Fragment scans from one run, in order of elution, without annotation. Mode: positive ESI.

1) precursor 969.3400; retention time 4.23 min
454.140; 17 / 695.210; 55 / 923.360; 3 / 951.331; 3 / 969.343; 100

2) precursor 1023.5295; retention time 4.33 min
171.091; 16 / 257.124; 6 / 296.196; 4 / 302.138; 6 / 430.198; 8 / 447.224; 4 / 466.281; 5 / 558.256; 40 / 726.383; 4 / 754.378; 34 / 825.452; 5 / 836.420; 5 / 853.446; 100 / 1023.531; 50

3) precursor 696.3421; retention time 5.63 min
133.086; 5 / 302.224; 5 / 311.294; 33 / 581.243; 12 / 637.305; 100

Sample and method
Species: Methylobacter tundripaludum
Mass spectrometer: Q-Exactive
Study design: Non-targeted MS/MS screening of natural products from the methanotroph Methylobacter tundripaludum. Wild type, a knockout mutant and 15N-labelled cultures were analysed, along with chromatographic fractions for structure elucidation.
Preparation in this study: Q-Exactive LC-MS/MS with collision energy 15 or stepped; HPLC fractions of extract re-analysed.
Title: Methylobacter Natural Product Discovery
MassIVE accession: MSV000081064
